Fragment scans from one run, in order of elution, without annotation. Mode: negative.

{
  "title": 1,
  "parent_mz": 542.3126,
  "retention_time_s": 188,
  "peakList": [[492.3469,999],[492.2971,411],[267.2257,332],[78.9569,166],[394.2418,166],[152.9929,83],[196.0405,83],[301.9896,83]]
}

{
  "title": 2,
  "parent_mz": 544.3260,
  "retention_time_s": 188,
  "peakList": [[492.3407,999],[494.3569,973],[492.3002,533],[267.2326,323],[269.2462,323],[494.3100,320],[140.9702,108],[168.0516,108],[195.9736,108],[405.9901,108],[482.0624,108],[490.7706,108],[493.3202,108],[495.3352,108],[495.3603,108],[500.1975,108]]
}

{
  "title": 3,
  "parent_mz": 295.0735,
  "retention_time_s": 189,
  "peakList": [[125.0443,999],[155.0454,999],[233.0250,999],[42.9966,500],[96.9583,500]]
}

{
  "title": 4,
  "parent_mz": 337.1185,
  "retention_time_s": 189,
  "peakList": [[181.0519,999],[155.0629,749],[163.0403,749],[119.0559,500],[110.0684,250],[118.0400,250],[120.9754,250],[125.0334,250],[135.0413,250],[154.0602,250],[178.0694,250],[318.8925,250]]
}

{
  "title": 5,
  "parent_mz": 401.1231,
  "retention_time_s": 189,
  "peakList": [[113.0305,999],[219.0729,999]]
}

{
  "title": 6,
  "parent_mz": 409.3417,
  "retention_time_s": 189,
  "peakList": [[409.3436,999],[145.0991,150],[280.2695,75],[87.9756,37],[96.9597,37],[140.9736,37],[142.9726,37],[195.9717,37]]
}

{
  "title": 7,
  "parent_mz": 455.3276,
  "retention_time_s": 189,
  "peakList": [[409.3408,999],[145.0991,331],[116.0713,110],[145.1042,110],[410.3478,110],[411.1082,110]]
}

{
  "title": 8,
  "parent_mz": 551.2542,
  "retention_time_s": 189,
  "peakList": [[480.3026,999],[255.2353,530],[507.2207,428],[189.0683,181],[478.2938,136],[482.3032,136],[551.2545,136],[253.2122,91],[335.3004,91],[450.1953,91],[481.2916,91],[482.3341,91],[508.2244,91],[74.0198,45],[193.9704,45],[224.0738,45],[242.0925,45],[242.1165,45]]
}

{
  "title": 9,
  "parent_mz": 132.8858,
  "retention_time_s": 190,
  "peakList": [[97.9293,999]]
}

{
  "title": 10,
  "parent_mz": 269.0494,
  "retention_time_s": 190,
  "peakList": [[233.0314,999],[189.0200,799],[41.9991,599],[92.9224,599],[94.9214,599],[74.0271,400],[83.0515,400],[94.9816,400],[185.0938,400],[42.9993,200],[153.0990,200]]
}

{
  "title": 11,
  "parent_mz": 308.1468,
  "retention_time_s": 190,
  "peakList": [[140.0392,999],[97.0386,500],[98.0224,500],[120.9708,500]]
}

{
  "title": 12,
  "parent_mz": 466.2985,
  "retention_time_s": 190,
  "peakList": [[255.2331,999],[241.2122,462],[269.2440,220],[452.2727,165],[466.2991,163],[224.0675,110],[227.1997,110],[196.0346,55],[197.9733,55],[214.0421,55],[242.2193,55],[256.2353,55],[270.2502,55],[369.1350,55]]
}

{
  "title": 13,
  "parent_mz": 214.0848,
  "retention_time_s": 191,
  "peakList": [[82.0391,999],[130.0828,999]]
}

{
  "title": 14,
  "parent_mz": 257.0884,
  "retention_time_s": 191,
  "peakList": [[125.0442,999]]
}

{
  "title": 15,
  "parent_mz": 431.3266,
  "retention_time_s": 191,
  "peakList": [[431.3278,999],[145.0939,333],[303.1185,333],[370.0856,333],[395.3220,333]]
}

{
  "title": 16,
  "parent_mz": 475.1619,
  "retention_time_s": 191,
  "peakList": [[179.0381,999],[431.3103,500],[135.0428,250],[166.0266,250],[314.2222,250],[431.3278,250],[456.9039,250]]
}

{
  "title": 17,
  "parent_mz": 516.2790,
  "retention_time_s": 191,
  "peakList": [[466.3351,999],[241.2098,168],[195.9715,112],[253.2165,112],[303.9876,112],[311.3024,112],[319.2587,112],[356.9799,112],[466.2805,111],[70.9443,56],[92.9304,56],[140.9834,56],[142.9691,56],[168.0406,56],[193.9663,56],[193.9800,56],[197.9672,56],[224.0652,56]]
}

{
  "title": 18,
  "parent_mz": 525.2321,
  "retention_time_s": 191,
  "peakList": [[328.2312,999],[284.2399,431],[196.0345,339],[327.2290,236],[466.3229,107],[197.0490,86],[214.0501,86],[283.2387,86],[329.2477,86],[78.9593,65],[140.0124,65],[283.2553,65],[59.0129,43],[241.2033,43],[250.1958,43],[467.3430,43]]
}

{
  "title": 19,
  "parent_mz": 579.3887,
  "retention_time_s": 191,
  "peakList": [[328.2312,999],[284.2494,488],[525.2738,488],[579.3823,390],[283.2458,293],[329.2325,293],[196.0384,195],[284.2328,195],[327.2264,195],[329.2580,195],[78.9556,98],[150.1351,98],[215.0586,98],[230.1956,98],[466.2987,98],[475.3202,98],[526.2693,98],[543.2631,98]]
}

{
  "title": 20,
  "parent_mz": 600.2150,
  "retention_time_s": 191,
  "peakList": [[524.2823,999],[327.2315,666],[328.2338,666],[524.2598,666],[579.3890,666],[283.2434,333],[284.2375,333],[284.2541,333],[329.2426,333],[525.2609,333],[525.2802,333],[526.2661,333]]
}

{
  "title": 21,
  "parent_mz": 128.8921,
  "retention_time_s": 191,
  "peakList": [[80.9621,999]]
}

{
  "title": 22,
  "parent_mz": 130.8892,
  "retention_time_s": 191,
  "peakList": [[130.8853,999]]
}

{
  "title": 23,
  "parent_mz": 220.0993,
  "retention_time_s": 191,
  "peakList": [[79.9576,999],[46.9948,198]]
}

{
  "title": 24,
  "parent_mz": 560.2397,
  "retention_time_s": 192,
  "peakList": [[327.2315,999],[283.2411,482],[524.2727,320],[196.0423,119],[253.2164,119],[328.2363,119],[500.2726,119],[92.9290,79],[259.2443,79],[303.2286,79],[502.2734,79],[560.2474,79]]
}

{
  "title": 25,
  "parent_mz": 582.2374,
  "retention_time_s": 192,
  "peakList": [[524.2791,999],[327.2315,872],[582.2404,351],[283.2387,211],[560.2307,211],[196.0344,141],[303.2262,141],[500.2694,141],[500.2820,141],[525.2834,141],[177.0301,70],[214.0418,70],[259.2352,70],[332.7552,70],[385.1794,70],[385.2042,70],[502.2766,70],[502.2986,70]]
}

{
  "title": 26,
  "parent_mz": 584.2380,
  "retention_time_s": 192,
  "peakList": [[524.2888,999],[327.2366,526],[526.3080,526],[584.2391,421],[526.2726,315],[196.0305,105],[255.9786,105],[283.2364,105],[329.2375,105],[385.1739,105],[437.2692,105],[525.2706,105],[526.1855,105],[582.2336,105]]
}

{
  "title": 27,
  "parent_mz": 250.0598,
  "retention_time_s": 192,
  "peakList": [[82.0391,999],[82.0493,500]]
}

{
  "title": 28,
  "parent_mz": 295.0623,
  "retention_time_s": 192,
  "peakList": [[125.0475,999],[130.0877,599],[142.0852,599],[143.0868,599],[114.0966,400],[131.0896,400],[232.1314,400],[233.0357,400],[111.0168,200],[119.0512,200],[120.0514,200],[125.0365,200],[163.0384,200],[233.1322,200],[235.0240,200]]
}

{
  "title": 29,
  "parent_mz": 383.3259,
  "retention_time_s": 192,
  "peakList": [[150.0405,999],[145.0991,799],[164.0573,799],[133.0208,400],[108.0215,200],[120.9738,200],[167.0440,200],[191.0383,200],[262.0802,200]]
}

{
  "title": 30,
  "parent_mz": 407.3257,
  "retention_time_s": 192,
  "peakList": [[407.3247,999],[383.3260,599],[70.9431,200],[125.0977,200],[140.9719,200],[142.9659,200],[145.0940,200],[164.0681,200],[193.9782,200],[195.9756,200]]
}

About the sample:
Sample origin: Homo sapiens
Instrument: ABI Sciex 6600 TripleTOF
Study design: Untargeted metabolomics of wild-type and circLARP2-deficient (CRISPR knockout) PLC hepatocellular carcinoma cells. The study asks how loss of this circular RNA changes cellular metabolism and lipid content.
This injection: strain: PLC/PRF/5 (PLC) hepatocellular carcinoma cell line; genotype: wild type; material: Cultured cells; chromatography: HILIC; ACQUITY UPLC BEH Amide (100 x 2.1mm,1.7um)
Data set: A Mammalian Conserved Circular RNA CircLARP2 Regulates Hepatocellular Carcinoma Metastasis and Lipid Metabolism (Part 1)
